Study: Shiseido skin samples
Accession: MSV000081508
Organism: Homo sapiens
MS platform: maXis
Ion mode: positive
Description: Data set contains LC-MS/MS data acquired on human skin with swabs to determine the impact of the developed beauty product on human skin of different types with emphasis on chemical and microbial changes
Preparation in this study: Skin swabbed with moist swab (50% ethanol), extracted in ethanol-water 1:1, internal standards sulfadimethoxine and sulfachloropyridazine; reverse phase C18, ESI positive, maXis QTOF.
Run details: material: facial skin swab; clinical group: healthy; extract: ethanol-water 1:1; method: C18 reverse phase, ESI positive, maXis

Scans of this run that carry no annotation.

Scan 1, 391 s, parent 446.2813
89.058 (65), 133.087 (32), 177.114 (53), 210.114 (53), 233.122 (29), 255.143 (29), 257.240 (31), 289.158 (47), 298.170 (44), 341.246 (28), 436.301 (34), 443.283 (65), 443.781 (143), 446.283 (1000)

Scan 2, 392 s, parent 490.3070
89.059 (771), 115.073 (385), 125.093 (356), 190.167 (352), 274.939 (381), 293.138 (445), 378.225 (343), 428.853 (403), 441.234 (352), 446.122 (381), 452.259 (377), 466.250 (449), 487.378 (508), 490.307 (1000)

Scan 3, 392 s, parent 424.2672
89.058 (90), 117.087 (51), 133.082 (102), 239.149 (268), 315.073 (54), 330.163 (57), 385.176 (50), 386.182 (69), 388.163 (56), 408.358 (51), 415.691 (51), 421.258 (67), 421.761 (293), 424.272 (1000)

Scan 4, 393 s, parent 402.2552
99.119 (72), 107.071 (83), 177.108 (81), 177.129 (60), 270.247 (66), 271.236 (57), 276.999 (63), 283.176 (81), 325.273 (107), 383.024 (88), 383.060 (65), 399.754 (287), 400.256 (143), 402.258 (1000)

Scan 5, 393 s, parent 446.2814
89.059 (465), 253.209 (605), 346.090 (450), 361.168 (445), 385.180 (390), 424.027 (495), 433.201 (390), 435.298 (435), 435.794 (545), 436.190 (465), 443.281 (395), 443.778 (1000), 444.343 (845), 444.691 (515)

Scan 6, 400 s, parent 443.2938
142.937 (30), 201.159 (46), 210.159 (78), 215.043 (48), 229.122 (38), 383.201 (66), 385.314 (81), 386.299 (32), 399.207 (55), 423.016 (28), 424.347 (81), 441.219 (50), 441.377 (60), 443.299 (1000)

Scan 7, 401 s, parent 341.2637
85.103 (26), 91.051 (29), 99.114 (16), 207.070 (26), 240.230 (27), 249.228 (16), 276.123 (20), 288.832 (40), 305.238 (25), 310.342 (21), 331.178 (15), 332.219 (27), 339.378 (13), 341.265 (1000)

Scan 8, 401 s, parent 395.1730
195.120 (219), 269.178 (228), 271.193 (154), 285.181 (147), 305.202 (172), 307.214 (163), 311.145 (197), 315.223 (1000), 333.234 (269), 377.292 (323), 378.172 (160), 391.384 (163), 393.207 (249), 395.175 (842)

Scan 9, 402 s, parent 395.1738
98.970 (348), 107.089 (344), 154.096 (344), 253.188 (376), 289.228 (479), 295.204 (610), 297.210 (773), 315.218 (1000), 316.222 (482), 333.233 (603), 334.237 (433), 351.239 (457), 377.167 (411), 382.029 (386)

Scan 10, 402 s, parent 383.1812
110.106 (123), 139.071 (88), 202.104 (92), 202.942 (102), 203.180 (88), 303.223 (95), 313.017 (82), 320.172 (110), 338.266 (71), 339.179 (79), 341.213 (79), 369.190 (79), 369.881 (110), 383.185 (1000)

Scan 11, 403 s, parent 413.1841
97.968 (193), 163.029 (200), 217.037 (206), 255.221 (244), 294.162 (200), 315.214 (430), 331.199 (200), 339.217 (206), 366.341 (202), 366.882 (242), 395.178 (694), 395.278 (224), 396.186 (366), 413.184 (1000)

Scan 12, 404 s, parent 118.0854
100.026 (105), 118.086 (1000)

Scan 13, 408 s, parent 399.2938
121.103 (42), 159.115 (40), 199.130 (53), 311.906 (42), 339.265 (1000), 340.274 (212), 391.170 (44), 397.284 (90), 399.297 (382)

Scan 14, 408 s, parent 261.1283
152.994 (105), 201.127 (37), 229.083 (14), 236.859 (92), 259.024 (20), 261.131 (1000)

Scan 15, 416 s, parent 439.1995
179.118 (159), 239.152 (301), 251.172 (156), 269.187 (139), 271.192 (233), 289.205 (273), 315.215 (167), 333.225 (167), 341.232 (238), 342.239 (202), 359.248 (439), 361.252 (139), 421.185 (485), 439.205 (1000)

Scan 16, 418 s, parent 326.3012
285.139 (759), 285.170 (638), 303.165 (612), 303.193 (1000), 304.177 (810), 307.270 (448), 307.786 (181), 313.964 (707), 319.863 (897), 323.061 (750), 323.985 (198), 324.320 (509)

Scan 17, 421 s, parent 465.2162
227.055 (174), 255.225 (145), 269.178 (194), 287.180 (167), 300.060 (169), 359.246 (273), 361.872 (163), 369.299 (178), 384.318 (314), 403.267 (237), 421.279 (178), 447.266 (174), 449.257 (169), 465.220 (1000)

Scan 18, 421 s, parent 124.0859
107.058 (153), 124.088 (1000)

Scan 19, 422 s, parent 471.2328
127.152 (61), 139.048 (57), 195.130 (49), 221.132 (40), 369.350 (44), 372.874 (41), 391.285 (46), 391.341 (116), 392.345 (53), 441.478 (49), 454.972 (44), 469.308 (42), 469.392 (63), 471.235 (1000)

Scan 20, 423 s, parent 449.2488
369.295 (1000), 370.301 (216), 447.308 (48), 449.253 (178)

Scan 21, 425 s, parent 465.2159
134.094 (176), 183.034 (196), 223.063 (151), 267.160 (311), 285.130 (180), 315.225 (235), 331.211 (172), 359.242 (180), 383.315 (184), 403.276 (521), 404.295 (204), 426.342 (209), 427.261 (190), 465.222 (1000)

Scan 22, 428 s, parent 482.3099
89.059 (55), 113.134 (109), 133.090 (86), 157.053 (65), 218.105 (54), 254.241 (56), 307.269 (64), 366.236 (62), 372.234 (70), 400.237 (55), 472.328 (81), 479.299 (90), 479.821 (58), 482.314 (1000)

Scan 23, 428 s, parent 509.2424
81.076 (162), 233.064 (144), 283.269 (143), 289.200 (143), 333.224 (203), 359.243 (245), 420.072 (134), 430.291 (138), 447.296 (251), 448.307 (170), 498.683 (158), 507.329 (143), 507.494 (196), 509.242 (1000)

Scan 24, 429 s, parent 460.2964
89.062 (104), 99.115 (116), 133.088 (176), 177.108 (97), 195.123 (91), 205.095 (91), 254.135 (82), 308.225 (72), 383.270 (86), 457.298 (82), 457.332 (87), 458.287 (90), 458.326 (183), 460.300 (1000)

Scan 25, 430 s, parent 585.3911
133.086 (27), 177.108 (15), 257.222 (12), 311.294 (13), 327.221 (11), 329.200 (11), 371.228 (63), 418.866 (10), 491.263 (12), 518.286 (10), 536.497 (10), 570.344 (10), 583.430 (14), 585.398 (1000)

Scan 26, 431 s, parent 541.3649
126.015 (13), 133.086 (37), 143.147 (11), 177.116 (14), 178.118 (16), 312.301 (12), 327.205 (109), 328.198 (14), 356.880 (13), 395.994 (11), 457.347 (13), 523.420 (12), 529.385 (13), 541.370 (1000)

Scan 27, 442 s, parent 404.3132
95.085 (126), 105.070 (110), 153.105 (90), 159.072 (99), 206.152 (89), 239.180 (82), 257.065 (84), 264.046 (119), 264.184 (75), 270.244 (76), 275.267 (88), 280.187 (91), 336.258 (70), 404.314 (1000)

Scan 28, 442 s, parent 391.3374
84.063 (297), 111.116 (313), 149.024 (242), 169.048 (179), 182.075 (203), 195.121 (753), 196.128 (214), 221.143 (190), 254.979 (269), 257.126 (374), 347.962 (181), 370.786 (206), 375.262 (168), 391.335 (1000)

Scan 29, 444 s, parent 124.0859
83.058 (61), 124.086 (1000)

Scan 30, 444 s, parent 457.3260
133.082 (100), 152.169 (123), 182.119 (138), 187.097 (103), 189.039 (105), 257.258 (148), 311.278 (109), 339.254 (130), 376.157 (154), 386.842 (124), 397.299 (126), 455.113 (121), 455.331 (570), 457.328 (1000)

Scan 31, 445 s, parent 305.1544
223.125 (195), 303.228 (85), 305.155 (1000)

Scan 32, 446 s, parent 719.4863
139.076 (42), 165.049 (52), 311.288 (80), 367.221 (39), 465.721 (39), 508.848 (45), 517.787 (43), 645.589 (42), 652.471 (39), 657.413 (41), 687.409 (49), 707.249 (41), 716.004 (48), 719.491 (1000)

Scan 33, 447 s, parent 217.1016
177.050 (228), 177.742 (54), 205.036 (191), 217.103 (1000)

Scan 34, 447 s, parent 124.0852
123.955 (84), 124.037 (276), 124.086 (1000)

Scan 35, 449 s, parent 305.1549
195.143 (114), 237.180 (42), 265.113 (90), 285.164 (64), 289.185 (62), 303.136 (65), 305.156 (1000)

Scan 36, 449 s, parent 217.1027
94.041 (96), 175.070 (57), 199.061 (101), 217.102 (1000)

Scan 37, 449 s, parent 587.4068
168.117 (827), 232.125 (755), 283.263 (745), 297.285 (827), 321.195 (1000), 331.135 (735), 390.845 (857), 392.362 (929), 399.007 (837), 490.855 (909), 504.839 (806), 532.249 (725), 584.472 (949), 585.396 (847)

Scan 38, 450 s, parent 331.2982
93.037 (227), 97.116 (188), 162.892 (232), 297.855 (116), 307.060 (289), 313.296 (155), 331.298 (1000)

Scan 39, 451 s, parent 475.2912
217.102 (218), 251.044 (394), 307.118 (402), 308.108 (201), 326.213 (182), 363.171 (587), 364.172 (449), 367.321 (251), 380.829 (182), 381.185 (185), 419.228 (1000), 420.234 (526), 473.322 (278), 475.292 (840)

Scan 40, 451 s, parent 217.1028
148.933 (61), 158.087 (127), 197.980 (119), 217.100 (1000)

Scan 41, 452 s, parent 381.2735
119.081 (95), 128.119 (21), 161.130 (102), 189.808 (33), 201.164 (85), 291.272 (98), 323.822 (58), 327.174 (99), 344.841 (66), 354.855 (123), 379.280 (94), 381.275 (1000)

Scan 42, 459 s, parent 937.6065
227.203 (159), 279.208 (139), 338.913 (216), 373.184 (150), 595.295 (189), 795.531 (163), 837.507 (1000), 838.514 (754), 839.520 (244), 840.517 (156), 904.804 (156), 905.562 (206), 935.589 (216), 937.604 (537)

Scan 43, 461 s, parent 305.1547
97.113 (109), 135.116 (127), 163.897 (18), 185.134 (102), 265.892 (92), 303.139 (45), 303.174 (97), 305.155 (1000)

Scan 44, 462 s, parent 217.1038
174.952 (82), 200.929 (144), 201.098 (92), 217.102 (1000)

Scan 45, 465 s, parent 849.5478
155.177 (184), 165.016 (149), 175.991 (194), 199.042 (140), 286.287 (184), 363.251 (153), 535.619 (138), 644.450 (180), 749.464 (1000), 750.470 (548), 751.473 (267), 808.002 (225), 820.247 (159), 847.545 (153)

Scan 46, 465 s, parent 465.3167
85.101 (285), 89.062 (294), 133.080 (318), 173.138 (204), 190.902 (177), 258.048 (219), 271.919 (258), 283.257 (234), 314.275 (147), 355.216 (153), 377.227 (243), 407.325 (1000), 446.807 (324), 449.852 (264)

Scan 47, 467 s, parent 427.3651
110.096 (947), 133.087 (798), 147.112 (553), 153.103 (833), 159.115 (526), 167.083 (614), 184.897 (754), 244.914 (781), 339.790 (701), 368.326 (579), 370.193 (500), 380.865 (754), 425.100 (605), 425.334 (1000)

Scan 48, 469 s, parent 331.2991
117.074 (284), 118.085 (209), 123.044 (65), 131.085 (91), 149.130 (225), 214.033 (239), 219.057 (85), 234.821 (252), 238.907 (307), 277.001 (261), 295.370 (369), 302.820 (137), 313.292 (323), 331.302 (1000)

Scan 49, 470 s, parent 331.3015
117.072 (94), 123.115 (181), 162.904 (220), 265.894 (105), 273.920 (214), 290.853 (118), 301.264 (224), 313.291 (237), 313.795 (155), 329.196 (224), 331.299 (1000)

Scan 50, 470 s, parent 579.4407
101.073 (78), 215.122 (70), 242.838 (95), 277.014 (72), 311.293 (1000), 312.294 (267), 314.240 (77), 385.337 (75), 419.403 (76), 430.360 (71), 468.820 (80), 475.416 (76), 561.772 (113), 579.446 (349)

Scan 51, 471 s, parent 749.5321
89.061 (22), 217.077 (25), 254.102 (21), 340.226 (22), 351.210 (23), 358.141 (23), 364.824 (27), 393.025 (21), 457.281 (25), 711.375 (24), 735.904 (26), 747.445 (24), 747.505 (64), 749.535 (1000)

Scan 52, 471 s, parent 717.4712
364.278 (113), 491.417 (139), 575.374 (172), 575.412 (103), 576.377 (120), 591.353 (94), 617.384 (1000), 618.381 (340), 685.458 (110), 686.440 (264), 714.530 (116), 715.452 (94), 715.516 (122), 717.473 (774)

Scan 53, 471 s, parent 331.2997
117.075 (243), 149.096 (287), 169.129 (245), 182.098 (194), 201.854 (124), 247.884 (191), 263.078 (186), 268.849 (204), 291.139 (264), 306.034 (238), 311.288 (209), 312.301 (217), 315.061 (137), 331.301 (1000)

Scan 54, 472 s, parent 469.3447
117.959 (67), 173.121 (93), 177.141 (109), 183.180 (64), 185.068 (104), 226.219 (202), 264.155 (70), 269.227 (71), 270.257 (82), 287.181 (59), 287.261 (62), 452.430 (66), 467.337 (165), 469.351 (1000)

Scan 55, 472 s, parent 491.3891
137.106 (99), 165.088 (66), 311.293 (1000), 312.293 (476), 325.249 (68), 327.243 (94), 383.270 (90), 384.140 (63), 389.876 (61), 457.345 (70), 469.035 (59), 473.387 (66), 489.008 (70), 489.350 (56)

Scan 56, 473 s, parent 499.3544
153.018 (105), 218.145 (110), 241.192 (110), 309.199 (167), 339.311 (108), 383.323 (90), 420.815 (112), 471.505 (92), 481.395 (85), 483.370 (205), 485.183 (107), 496.325 (89), 497.379 (145), 499.359 (1000)

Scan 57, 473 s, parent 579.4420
89.058 (52), 99.119 (79), 173.053 (51), 189.110 (90), 223.140 (44), 301.137 (42), 311.294 (1000), 312.292 (81), 356.320 (69), 400.044 (43), 499.408 (56), 501.839 (76), 515.278 (49), 517.398 (47)

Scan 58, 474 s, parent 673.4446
105.068 (201), 133.996 (271), 239.124 (218), 415.777 (206), 436.765 (216), 501.227 (195), 543.384 (226), 544.773 (234), 573.360 (701), 599.410 (244), 655.305 (216), 671.230 (261), 671.469 (429), 673.450 (1000)

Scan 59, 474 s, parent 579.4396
133.083 (226), 134.088 (207), 233.893 (184), 253.953 (171), 301.169 (161), 311.293 (1000), 312.294 (235), 323.299 (154), 385.749 (267), 473.386 (295), 529.365 (191), 535.427 (152), 548.445 (152), 576.461 (346)

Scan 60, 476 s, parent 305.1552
192.937 (96), 225.166 (84), 230.889 (129), 235.888 (25), 250.281 (46), 252.912 (92), 253.184 (112), 263.885 (59), 272.905 (33), 305.158 (1000)
